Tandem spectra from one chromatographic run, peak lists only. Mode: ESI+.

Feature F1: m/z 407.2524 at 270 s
(111.0448 16)
(139.0494 57)
(156.0791 16)
(235.1342 18)
(279.1008 21)
(291.1012 15)
(306.1040 19)
(389.2280 15)
(405.2006 17)
(407.2552 100)

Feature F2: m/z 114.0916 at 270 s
(113.9079 21)
(114.0905 100)
(114.1090 34)

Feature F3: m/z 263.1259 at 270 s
(85.0635 33)
(101.0573 22)
(123.0782 24)
(187.0682 27)
(198.0771 40)
(221.0422 20)
(229.0845 31)
(261.1118 21)
(261.1536 22)
(263.1245 100)

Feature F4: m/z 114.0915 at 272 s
(114.0918 100)
(114.1376 14)

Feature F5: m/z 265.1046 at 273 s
(139.1070 63)
(163.0775 71)
(177.1287 63)
(198.0072 66)
(205.0777 71)
(237.1113 79)
(245.0734 74)
(246.0720 82)
(247.0352 66)
(248.2126 100)

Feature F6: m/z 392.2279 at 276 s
(113.0597 100)
(114.0619 22)
(136.1120 6)
(176.1017 6)
(203.1430 5)
(233.0654 5)
(360.2319 5)
(375.2035 7)
(376.2702 6)
(392.2297 15)

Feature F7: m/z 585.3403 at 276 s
(87.0420 29)
(120.0809 28)
(125.1014 29)
(169.1378 29)
(216.1258 43)
(217.1190 33)
(240.2336 35)
(381.2233 29)
(583.2964 37)
(585.3334 100)

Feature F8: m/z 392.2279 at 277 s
(113.0598 100)
(137.1340 11)
(147.1147 11)
(162.0973 11)
(227.1567 11)
(237.0990 11)
(248.1287 14)
(341.2351 13)
(358.2352 11)
(392.2314 19)

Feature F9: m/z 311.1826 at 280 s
(105.0683 12)
(124.1099 13)
(138.0636 13)
(147.1205 16)
(210.1306 17)
(240.0920 13)
(266.0782 13)
(296.1860 18)
(309.1348 12)
(311.1844 100)

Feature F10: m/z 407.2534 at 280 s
(105.0571 18)
(107.0865 16)
(121.0391 16)
(135.1171 15)
(173.0783 22)
(281.0873 19)
(383.1855 15)
(387.2348 20)
(405.2293 18)
(407.2542 100)

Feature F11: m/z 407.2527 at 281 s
(85.0635 28)
(121.0363 26)
(125.0915 27)
(139.0541 27)
(153.1003 37)
(173.1279 27)
(283.1509 26)
(390.2028 31)
(405.2024 32)
(407.2547 100)

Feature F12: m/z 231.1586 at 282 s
(111.1196 29)
(115.1076 32)
(121.1001 22)
(139.1138 26)
(167.1124 27)
(185.1527 15)
(200.9857 23)
(203.1238 30)
(214.9265 15)
(231.1549 100)

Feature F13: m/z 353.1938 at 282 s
(135.1192 15)
(228.0996 14)
(238.1546 18)
(280.2583 14)
(318.1925 15)
(323.0635 16)
(334.2213 15)
(348.6539 20)
(351.2155 14)
(353.1947 100)

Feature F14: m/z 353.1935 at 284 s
(113.0572 9)
(121.0977 8)
(184.0110 8)
(255.0969 9)
(314.1700 8)
(334.1680 9)
(336.0528 8)
(337.0904 9)
(337.2037 15)
(353.1921 100)

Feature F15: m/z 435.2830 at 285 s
(139.0475 46)
(192.1078 20)
(203.1285 22)
(203.1881 21)
(309.1040 20)
(327.1607 19)
(328.1990 22)
(415.2577 31)
(418.3436 20)
(435.2839 100)

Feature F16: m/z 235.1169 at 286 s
(127.0668 15)
(135.0306 17)
(137.0312 19)
(155.0184 22)
(169.0306 20)
(171.0119 17)
(201.0760 23)
(207.1216 19)
(225.0900 19)
(235.1192 100)

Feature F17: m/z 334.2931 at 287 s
(91.0141 8)
(111.1197 10)
(138.1362 10)
(164.0707 10)
(247.0883 10)
(261.2181 11)
(280.2390 9)
(298.2740 14)
(316.2807 17)
(334.2941 100)

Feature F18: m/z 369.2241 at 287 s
(153.0216 14)
(163.1130 15)
(167.0683 16)
(189.0865 16)
(207.0674 15)
(229.1962 18)
(349.1939 15)
(353.1984 15)
(354.2584 16)
(369.2229 100)

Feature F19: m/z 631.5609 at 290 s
(227.1025 13)
(280.2639 41)
(282.2705 18)
(298.2694 28)
(316.2831 100)
(317.2829 15)
(317.2882 17)
(367.1648 16)
(420.2076 15)
(546.7699 13)

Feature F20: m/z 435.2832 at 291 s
(181.0864 42)
(253.1669 34)
(285.1755 36)
(367.0486 38)
(417.3022 37)
(418.1406 37)
(421.2291 35)
(433.1530 35)
(433.2525 58)
(435.2776 100)

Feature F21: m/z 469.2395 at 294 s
(124.1099 15)
(133.0647 14)
(216.0609 16)
(230.0743 14)
(278.1900 16)
(319.1244 14)
(410.3219 15)
(450.2832 15)
(467.2565 22)
(469.2408 100)

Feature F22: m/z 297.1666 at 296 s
(133.0632 79)
(133.1016 19)
(167.1102 23)
(230.9241 20)
(243.2065 21)
(253.1449 24)
(279.1211 29)
(279.1956 25)
(279.2342 22)
(297.1674 100)

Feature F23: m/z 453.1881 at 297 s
(214.1593 12)
(215.7915 10)
(221.1131 11)
(259.1267 10)
(285.1327 12)
(295.0934 10)
(335.1785 12)
(350.2065 10)
(351.0904 10)
(453.1885 100)

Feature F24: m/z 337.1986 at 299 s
(89.0639 19)
(109.0573 15)
(139.0834 14)
(171.0095 16)
(185.0444 17)
(186.0916 20)
(247.1226 14)
(329.6693 16)
(335.2393 16)
(337.1955 100)

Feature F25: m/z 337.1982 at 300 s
(107.0843 16)
(142.9831 15)
(143.1093 23)
(157.1032 16)
(242.1326 20)
(243.1253 16)
(274.1786 17)
(301.1485 16)
(319.2379 24)
(337.1986 100)

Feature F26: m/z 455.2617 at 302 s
(192.0777 45)
(217.1102 64)
(239.1226 49)
(240.1476 43)
(274.1261 43)
(279.0477 39)
(357.1843 38)
(438.2534 47)
(453.2617 42)
(455.2596 100)

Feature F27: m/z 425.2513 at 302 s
(153.0931 22)
(196.0616 19)
(208.1377 19)
(225.0844 30)
(239.1518 18)
(246.1438 20)
(365.1167 24)
(368.1749 20)
(403.2249 32)
(425.2531 100)

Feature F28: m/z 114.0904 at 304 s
(97.0656 22)
(114.0928 100)

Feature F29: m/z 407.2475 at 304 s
(99.0455 19)
(121.0440 18)
(139.0529 17)
(192.9951 16)
(292.1930 18)
(331.2079 18)
(387.1956 19)
(392.2791 16)
(405.2289 30)
(407.2445 100)

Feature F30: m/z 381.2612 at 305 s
(173.0912 17)
(174.0042 13)
(206.1054 16)
(217.0424 13)
(233.0135 14)
(257.1877 15)
(301.1312 13)
(307.1115 13)
(364.2339 15)
(381.2611 100)

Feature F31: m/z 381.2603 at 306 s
(164.0732 7)
(194.1088 7)
(239.1486 5)
(241.0927 5)
(274.1029 5)
(324.1925 6)
(329.1705 5)
(348.1488 5)
(379.2398 6)
(381.2596 100)

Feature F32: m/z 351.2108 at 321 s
(140.0951 77)
(207.0989 100)
(221.1399 80)
(223.0929 53)
(291.2372 63)
(308.1877 80)
(330.1830 90)
(333.2188 63)
(349.1955 70)

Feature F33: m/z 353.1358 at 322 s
(99.0475 20)
(175.0146 21)
(195.0979 17)
(231.2055 17)
(261.2278 25)
(287.1968 25)
(297.1773 20)
(337.2333 22)
(351.2091 20)
(353.1376 100)

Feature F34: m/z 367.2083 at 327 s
(76.0480 12)
(115.1143 18)
(153.1277 14)
(289.1849 13)
(309.6616 12)
(313.2605 15)
(331.2734 12)
(346.1604 14)
(365.2425 12)
(367.2105 100)

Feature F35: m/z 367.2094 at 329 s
(189.1685 20)
(195.1005 24)
(233.1868 26)
(241.1977 30)
(275.1555 25)
(313.1718 22)
(323.1138 22)
(337.1744 21)
(365.1289 33)
(367.2117 100)

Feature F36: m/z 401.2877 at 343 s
(113.1398 18)
(116.0604 21)
(217.1305 18)
(257.1366 18)
(263.0848 20)
(279.2670 19)
(365.8968 27)
(399.1758 20)
(399.3031 21)
(401.2831 100)

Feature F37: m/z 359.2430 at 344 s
(93.0699 22)
(155.0857 21)
(181.1563 21)
(217.1419 88)
(218.1485 36)
(262.1849 23)
(313.2051 22)
(357.2202 24)
(357.2621 100)
(359.2402 30)

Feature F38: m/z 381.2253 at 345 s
(105.0705 10)
(301.1009 9)
(327.0716 12)
(348.0157 9)
(351.1547 11)
(359.1258 9)
(365.3228 11)
(369.6787 12)
(379.2487 9)
(381.2238 100)

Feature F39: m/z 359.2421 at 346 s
(95.0846 25)
(97.1039 27)
(125.0958 31)
(135.0810 49)
(153.0849 29)
(189.1279 31)
(208.9634 31)
(217.1430 100)
(231.1635 27)
(359.2386 41)

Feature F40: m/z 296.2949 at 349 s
(99.0772 7)
(109.0844 9)
(116.1141 12)
(148.1149 11)
(177.0438 5)
(217.1541 6)
(243.1472 8)
(247.1602 11)
(279.2272 5)
(296.2953 100)

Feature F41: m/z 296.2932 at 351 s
(95.0882 29)
(113.1334 18)
(125.0990 21)
(211.1477 33)
(219.2101 25)
(227.0543 19)
(227.1113 24)
(239.1207 18)
(294.2080 25)
(296.2924 100)

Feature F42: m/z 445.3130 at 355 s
(178.1344 15)
(181.0809 15)
(229.2140 13)
(237.0343 13)
(286.1663 14)
(296.1309 13)
(297.1908 17)
(411.2661 14)
(423.1721 18)
(445.3142 100)

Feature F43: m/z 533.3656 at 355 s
(121.0605 12)
(160.0902 11)
(237.2245 12)
(391.1554 12)
(431.2108 20)
(503.5734 12)
(515.2891 13)
(531.3368 18)
(531.3719 12)
(533.3627 100)

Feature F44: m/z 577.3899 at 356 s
(181.0862 9)
(219.1011 11)
(234.1915 10)
(249.1427 11)
(280.2063 12)
(325.2401 12)
(429.2611 11)
(519.7446 11)
(524.9470 10)
(577.3939 100)

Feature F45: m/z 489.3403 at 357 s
(175.1328 21)
(235.0850 23)
(273.2557 28)
(294.2452 28)
(350.6944 27)
(376.7485 25)
(461.1869 20)
(467.2497 27)
(469.2967 20)
(489.3380 100)

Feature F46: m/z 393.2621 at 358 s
(107.0884 15)
(142.1199 15)
(231.1779 15)
(281.3040 24)
(295.0625 15)
(317.1775 18)
(352.1470 15)
(371.1188 16)
(377.1626 14)
(393.2611 100)

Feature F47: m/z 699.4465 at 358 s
(151.1011 20)
(193.1111 26)
(229.0873 22)
(252.9068 20)
(316.1993 27)
(395.2186 26)
(514.5997 18)
(681.4496 22)
(697.3580 20)
(699.4457 100)

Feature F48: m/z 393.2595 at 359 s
(203.1880 15)
(272.2132 10)
(288.1589 11)
(288.9437 10)
(351.7097 12)
(359.1283 16)
(374.2788 13)
(376.2617 10)
(391.2463 14)
(393.2609 100)

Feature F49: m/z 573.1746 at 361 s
(133.0876 16)
(146.0955 21)
(289.1810 15)
(290.1742 13)
(417.9813 20)
(430.0743 16)
(433.2229 15)
(515.2642 14)
(565.9384 15)
(573.1704 100)

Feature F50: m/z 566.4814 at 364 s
(100.9873 8)
(294.0989 8)
(294.2409 100)
(295.2263 44)
(296.2286 17)
(319.6653 10)
(337.3063 9)
(353.1683 8)
(429.7154 9)
(504.3248 8)

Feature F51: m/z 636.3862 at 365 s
(95.0532 16)
(105.0742 16)
(133.1036 16)
(365.1342 100)
(366.1393 33)
(367.1166 18)
(367.1457 22)
(425.3131 18)
(549.2680 16)
(634.3632 21)

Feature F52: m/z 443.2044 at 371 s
(133.0897 21)
(189.1548 22)
(223.0957 23)
(242.1327 23)
(290.0656 24)
(363.3133 20)
(419.1745 25)
(425.2969 25)
(441.1217 21)
(443.2072 100)

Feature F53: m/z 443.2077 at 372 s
(97.1027 23)
(195.1214 35)
(217.1449 23)
(261.1789 33)
(363.3093 37)
(364.3166 28)
(404.2163 26)
(419.1776 34)
(437.1899 35)
(443.2066 100)

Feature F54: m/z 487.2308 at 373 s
(109.1051 16)
(111.0818 15)
(133.0877 16)
(154.1320 15)
(308.0441 16)
(327.2256 15)
(353.2279 16)
(423.2253 16)
(467.3105 20)
(487.2339 100)

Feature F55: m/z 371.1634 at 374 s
(186.0942 22)
(197.2202 23)
(215.0520 29)
(255.1541 29)
(268.2652 46)
(326.8690 23)
(355.2181 27)
(363.2122 28)
(369.1637 50)
(371.1604 100)

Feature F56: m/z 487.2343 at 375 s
(93.0736 13)
(193.0698 14)
(250.1876 14)
(263.1690 14)
(273.3353 20)
(334.1428 19)
(367.2698 16)
(390.1677 16)
(407.3323 14)
(487.2299 100)

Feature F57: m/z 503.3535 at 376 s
(123.0759 10)
(151.0865 10)
(159.1191 11)
(175.0935 11)
(193.1361 10)
(202.1534 10)
(233.1869 9)
(236.1491 12)
(501.3354 12)
(503.3544 100)

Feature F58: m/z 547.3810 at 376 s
(149.1297 8)
(191.1403 8)
(201.1495 10)
(206.9985 9)
(213.1260 11)
(215.1280 8)
(227.1684 8)
(273.1035 8)
(385.2268 9)
(547.3792 100)

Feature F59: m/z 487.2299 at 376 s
(107.0473 25)
(205.1916 26)
(211.1478 24)
(259.1460 23)
(271.1697 30)
(330.2299 23)
(407.3345 38)
(470.1261 23)
(484.2555 27)
(487.2347 100)

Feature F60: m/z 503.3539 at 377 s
(89.0583 11)
(139.0787 11)
(236.1451 13)
(245.0732 12)
(255.1607 10)
(351.0869 11)
(407.3320 11)
(500.3941 12)
(501.3930 18)
(503.3560 100)

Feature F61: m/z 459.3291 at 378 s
(92.0601 16)
(127.1275 8)
(178.9781 10)
(233.0684 9)
(301.1418 9)
(363.3013 10)
(395.1913 8)
(437.1481 8)
(453.2546 10)
(459.3303 100)

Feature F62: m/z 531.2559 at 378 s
(93.0707 15)
(101.0774 18)
(207.1017 14)
(296.1551 16)
(303.1184 15)
(314.6752 17)
(341.1687 15)
(358.8271 15)
(411.3189 17)
(531.2552 100)

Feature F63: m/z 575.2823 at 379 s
(149.0253 8)
(319.2172 8)
(419.1799 14)
(455.3370 14)
(463.2605 8)
(525.1258 7)
(538.0093 7)
(572.3532 8)
(573.3454 11)
(575.2857 100)

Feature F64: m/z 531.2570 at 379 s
(89.0527 17)
(156.0917 14)
(191.1819 13)
(195.1398 15)
(201.1103 13)
(399.2122 17)
(413.2562 16)
(487.2364 15)
(529.3187 15)
(531.2607 100)

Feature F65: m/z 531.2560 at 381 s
(117.0862 27)
(179.1087 25)
(241.2197 25)
(263.1950 25)
(451.3576 26)
(489.1899 30)
(516.2824 25)
(528.8561 25)
(529.3491 57)
(531.2607 100)

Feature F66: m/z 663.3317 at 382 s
(221.1132 10)
(239.0865 10)
(335.1591 8)
(473.3659 8)
(543.3810 25)
(544.3913 12)
(546.3275 7)
(583.5121 7)
(661.4384 10)
(663.3359 100)

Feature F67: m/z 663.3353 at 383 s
(197.0640 5)
(265.0561 5)
(301.0868 6)
(371.1694 6)
(375.1780 6)
(543.3826 10)
(544.3929 14)
(647.4144 5)
(661.3754 6)
(663.3367 100)

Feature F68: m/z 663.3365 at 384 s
(177.1127 5)
(289.1542 7)
(312.9536 5)
(391.2876 6)
(525.0204 5)
(543.3862 11)
(544.3892 5)
(583.4453 5)
(661.4371 6)
(663.3365 100)

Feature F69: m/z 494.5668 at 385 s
(121.1022 14)
(163.0469 9)
(219.0541 12)
(263.1981 9)
(267.1642 9)
(278.2232 9)
(380.1896 12)
(399.2795 9)
(451.1457 11)
(494.5663 100)

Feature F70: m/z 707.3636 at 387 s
(184.0744 21)
(292.2301 12)
(302.2831 11)
(409.2572 11)
(508.2765 11)
(587.4217 19)
(588.4165 12)
(705.5936 11)
(705.7766 11)
(707.3618 100)

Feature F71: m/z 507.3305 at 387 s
(141.1624 11)
(216.0197 11)
(245.0231 11)
(296.2816 12)
(360.2049 12)
(421.2202 13)
(477.2731 13)
(481.1880 13)
(504.2214 13)
(507.3301 100)

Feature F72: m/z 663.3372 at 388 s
(147.1179 23)
(200.0325 29)
(235.1585 21)
(296.2370 24)
(391.2064 25)
(452.3176 23)
(543.3953 22)
(563.3923 25)
(661.4282 23)
(663.3366 100)

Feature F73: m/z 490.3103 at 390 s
(85.1003 18)
(133.0871 18)
(177.1099 19)
(209.1646 12)
(221.1363 13)
(333.1924 12)
(480.3326 13)
(481.2611 16)
(487.8272 16)
(490.3131 100)

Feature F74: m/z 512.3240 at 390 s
(212.1068 32)
(214.2148 33)
(342.2142 31)
(481.2628 34)
(507.4916 31)
(509.3116 35)
(509.3529 51)
(509.8217 30)
(510.3242 32)
(512.3238 100)

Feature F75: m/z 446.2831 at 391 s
(89.0605 59)
(115.0821 25)
(158.0958 23)
(177.1115 31)
(201.1326 23)
(213.2220 27)
(351.6953 25)
(436.2865 23)
(444.3046 29)
(446.2869 100)

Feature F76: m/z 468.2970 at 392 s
(90.0647 27)
(132.9705 32)
(177.1126 22)
(257.2485 24)
(366.3199 22)
(451.3591 47)
(457.3083 25)
(457.8129 30)
(465.2830 28)
(468.2980 100)

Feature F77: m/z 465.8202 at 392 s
(89.0602 61)
(200.8842 63)
(231.1993 57)
(233.0684 70)
(251.1713 61)
(283.1807 65)
(333.1906 85)
(377.2097 67)
(421.2083 63)
(463.2957 100)

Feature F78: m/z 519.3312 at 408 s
(85.1020 18)
(86.0970 16)
(89.0526 18)
(188.1045 17)
(221.1349 16)
(334.1898 21)
(421.3510 20)
(508.0341 19)
(517.3310 20)
(519.3287 100)

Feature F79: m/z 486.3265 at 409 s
(89.0627 82)
(133.0871 100)
(161.1350 58)
(164.0986 58)
(221.1841 75)
(241.1451 62)
(265.1593 64)
(353.2129 67)
(447.5022 65)
(483.8039 73)

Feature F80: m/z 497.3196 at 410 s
(105.0701 25)
(210.0378 17)
(283.1740 15)
(367.7616 19)
(377.2107 23)
(465.0526 17)
(494.5650 100)
(494.8005 16)
(495.5688 84)
(497.3158 46)

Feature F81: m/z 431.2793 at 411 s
(89.0602 10)
(133.0862 19)
(188.1021 8)
(210.9658 8)
(254.1375 10)
(363.2887 9)
(377.2199 9)
(420.2824 9)
(429.4639 9)
(431.2795 100)

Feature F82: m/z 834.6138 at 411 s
(133.0887 40)
(175.0957 11)
(177.1119 30)
(227.2396 12)
(247.1541 12)
(327.3774 12)
(353.3557 11)
(501.1458 11)
(818.5979 11)
(834.6144 100)

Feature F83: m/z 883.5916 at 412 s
(133.0933 4)
(207.1449 5)
(269.2419 5)
(292.7789 4)
(375.1972 4)
(421.8996 4)
(617.4202 4)
(684.6801 5)
(871.3669 4)
(883.6001 100)

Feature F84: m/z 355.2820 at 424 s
(95.0842 11)
(112.0366 15)
(137.1313 15)
(179.1750 13)
(184.0729 15)
(245.2412 17)
(250.9500 12)
(263.2342 25)
(336.1875 12)
(355.2796 100)

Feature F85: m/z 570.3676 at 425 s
(89.0581 19)
(177.0990 18)
(221.1395 25)
(463.2505 19)
(545.3214 29)
(559.3574 21)
(563.9164 19)
(566.3546 19)
(568.4357 18)
(570.3635 100)

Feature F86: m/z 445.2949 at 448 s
(89.0610 8)
(177.1133 11)
(210.1103 8)
(265.1660 7)
(283.1711 9)
(329.1795 8)
(437.2338 8)
(442.8097 7)
(443.2946 13)
(445.2934 100)

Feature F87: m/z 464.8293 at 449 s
(89.0598 65)
(133.0848 100)
(144.0713 84)
(177.1160 50)
(183.0859 50)
(254.1440 67)
(377.2160 59)
(383.3061 77)
(456.3164 67)
(464.8291 51)

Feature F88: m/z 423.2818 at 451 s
(89.0610 11)
(113.1294 9)
(133.0878 8)
(177.1117 9)
(178.1187 9)
(188.1021 9)
(237.1481 9)
(398.7547 10)
(413.2926 9)
(423.2837 100)

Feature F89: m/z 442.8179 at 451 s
(134.1260 66)
(141.1625 66)
(151.0983 100)
(167.1436 57)
(205.0978 55)
(219.0749 57)
(232.1301 81)
(299.1961 55)
(418.2344 57)
(434.3226 53)

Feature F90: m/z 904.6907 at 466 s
(115.1135 40)
(116.1098 10)
(173.1561 41)
(175.1317 9)
(191.1626 9)
(219.8951 10)
(249.2063 13)
(693.4783 10)
(901.5938 11)
(904.6949 100)

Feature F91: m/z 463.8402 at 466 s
(81.0332 35)
(115.1109 100)
(173.1282 35)
(173.1541 35)
(243.1736 37)
(272.1844 33)
(273.1676 30)
(369.2764 32)
(371.2383 49)
(383.3174 76)

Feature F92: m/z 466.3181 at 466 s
(84.0911 10)
(115.1089 20)
(117.0806 10)
(135.0964 9)
(173.1529 13)
(177.1208 9)
(185.1367 9)
(231.2086 9)
(420.2814 8)
(466.3213 100)

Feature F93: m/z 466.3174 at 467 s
(115.1148 10)
(117.0924 13)
(173.1523 8)
(215.1161 6)
(231.1597 6)
(231.1943 9)
(377.7195 6)
(455.8099 6)
(458.8549 7)
(466.3174 100)

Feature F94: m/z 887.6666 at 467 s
(115.1117 36)
(117.0918 44)
(173.1515 100)
(174.1552 18)
(191.1627 23)
(231.1933 57)
(232.1994 29)
(233.1726 23)
(289.2361 33)
(887.6570 33)

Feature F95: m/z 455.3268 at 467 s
(101.0992 26)
(115.1116 53)
(117.0921 47)
(173.1525 100)
(231.1657 19)
(231.1934 50)
(233.1727 25)
(234.1791 21)
(251.1615 21)
(291.2231 19)

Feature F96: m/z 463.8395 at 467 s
(81.0276 33)
(117.0871 100)
(133.0829 35)
(160.1304 34)
(173.1558 41)
(175.1329 33)
(191.0217 32)
(231.1965 47)
(273.1670 31)
(311.2222 31)

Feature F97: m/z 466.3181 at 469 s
(106.9832 15)
(115.1174 18)
(225.0449 19)
(226.1576 13)
(302.1338 17)
(347.2827 14)
(387.2377 19)
(430.2677 14)
(444.0201 15)
(466.3175 100)

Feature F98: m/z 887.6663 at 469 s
(115.1124 100)
(117.0913 43)
(173.1511 77)
(175.1179 27)
(231.1970 55)
(289.2359 47)
(290.2408 23)
(291.2160 32)
(292.2263 33)
(523.4551 25)

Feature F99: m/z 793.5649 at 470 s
(98.1042 7)
(115.1152 7)
(117.0924 8)
(161.1172 7)
(331.1857 6)
(468.3484 8)
(692.5175 6)
(705.5542 6)
(789.6592 8)
(793.5662 100)

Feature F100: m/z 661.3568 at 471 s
(117.0893 18)
(175.1320 17)
(266.0516 15)
(365.2986 17)
(447.2785 18)
(541.4151 32)
(556.2251 20)
(658.5138 18)
(659.4595 23)
(661.3507 100)

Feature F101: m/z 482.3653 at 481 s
(115.1116 95)
(115.1311 35)
(117.0773 29)
(117.0933 31)
(173.1548 100)
(174.1562 29)
(233.1737 40)
(234.1852 29)
(347.2557 31)
(423.3235 38)

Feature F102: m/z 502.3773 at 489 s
(115.1130 37)
(117.0755 26)
(117.0914 100)
(117.1488 23)
(173.1528 38)
(175.1319 42)
(184.8877 25)
(232.1910 21)
(233.1772 42)
(449.4265 24)

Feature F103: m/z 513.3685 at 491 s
(81.0320 22)
(115.1114 66)
(117.0903 90)
(173.1538 100)
(175.1307 34)
(231.1933 27)
(233.1741 18)
(249.2038 20)
(371.2416 18)
(429.2840 25)

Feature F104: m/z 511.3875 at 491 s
(81.0324 28)
(115.1117 97)
(117.0918 100)
(173.1528 100)
(175.1315 83)
(176.1358 17)
(231.1957 42)
(233.1743 45)
(291.2189 22)
(487.3229 15)

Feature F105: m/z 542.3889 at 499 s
(81.0299 29)
(115.1127 63)
(117.0912 72)
(118.0930 21)
(173.1533 100)
(175.1324 69)
(231.1937 37)
(233.1753 37)
(427.3127 23)
(429.2798 23)

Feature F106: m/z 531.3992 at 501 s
(115.0779 17)
(115.1134 40)
(117.0918 100)
(118.0948 15)
(173.1571 57)
(175.1084 17)
(175.1321 48)
(177.1420 17)
(233.1766 45)
(349.2582 20)

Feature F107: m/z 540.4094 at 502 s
(81.0318 20)
(115.1117 66)
(117.0911 61)
(118.0959 10)
(173.1532 100)
(174.1577 13)
(175.1336 48)
(176.1361 15)
(231.1972 36)
(233.1742 17)

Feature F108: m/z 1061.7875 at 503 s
(115.1109 49)
(173.1520 100)
(174.1559 24)
(176.1337 16)
(231.1937 36)
(249.2048 30)
(307.2498 18)
(347.2788 17)
(367.2731 22)
(1061.8003 16)

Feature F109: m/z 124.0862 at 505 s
(123.0540 8)
(123.0892 10)
(124.0368 26)
(124.0877 100)

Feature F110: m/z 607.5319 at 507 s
(89.0676 12)
(117.0919 21)
(175.1359 11)
(234.1762 12)
(244.1635 17)
(252.1505 13)
(269.1533 12)
(605.5106 19)
(605.5611 13)
(607.5253 100)

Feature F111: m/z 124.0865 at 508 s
(123.0804 13)
(123.0981 13)
(123.9635 9)
(124.0414 14)
(124.0867 100)
(124.1676 11)

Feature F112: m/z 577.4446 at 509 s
(81.0309 14)
(101.0955 18)
(115.1122 69)
(117.0915 30)
(159.1424 16)
(173.1543 100)
(214.1579 20)
(231.1978 35)
(233.1765 21)
(243.1780 20)

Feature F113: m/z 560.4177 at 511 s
(115.0771 18)
(115.1121 54)
(117.0918 100)
(173.1522 39)
(175.1333 53)
(176.1356 23)
(231.1985 13)
(233.1788 25)
(272.1915 15)
(291.2196 17)

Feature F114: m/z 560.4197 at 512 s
(115.0758 19)
(115.1114 64)
(117.0919 100)
(118.0936 21)
(173.1546 36)
(175.1311 63)
(233.1760 17)
(291.2156 13)
(292.2136 13)
(349.2563 14)

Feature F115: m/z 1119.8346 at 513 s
(115.1101 31)
(173.1540 100)
(174.1591 24)
(231.1974 47)
(233.1686 21)
(249.2040 53)
(289.2367 23)
(307.2416 26)
(347.2765 22)
(1119.8413 28)

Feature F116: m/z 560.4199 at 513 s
(115.1104 72)
(117.0879 100)
(118.0961 42)
(173.1529 48)
(175.1094 22)
(175.1305 51)
(233.1757 88)
(291.2126 33)
(292.2166 36)
(318.2319 23)

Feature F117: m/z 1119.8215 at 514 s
(117.0898 37)
(141.0844 22)
(173.1531 100)
(175.1322 32)
(231.1931 51)
(249.2096 31)
(289.2395 21)
(347.2847 28)
(349.2581 40)
(579.4612 24)

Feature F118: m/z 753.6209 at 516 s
(101.0975 23)
(115.0765 39)
(215.1501 28)
(389.2477 32)
(456.4405 23)
(496.3162 25)
(563.3799 26)
(750.5029 25)
(751.5970 41)
(753.6229 100)

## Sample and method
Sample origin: Homo sapiens
Acquired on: maXis
Study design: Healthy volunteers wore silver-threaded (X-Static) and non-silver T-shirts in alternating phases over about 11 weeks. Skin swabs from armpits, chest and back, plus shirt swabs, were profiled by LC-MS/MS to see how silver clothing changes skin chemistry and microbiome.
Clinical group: healthy
Material: skin swab, upper back
Time: Week 8
Method: reverse phase C18, positive ESI, Maxis Impact II
Dataset: Lululemon clothes study
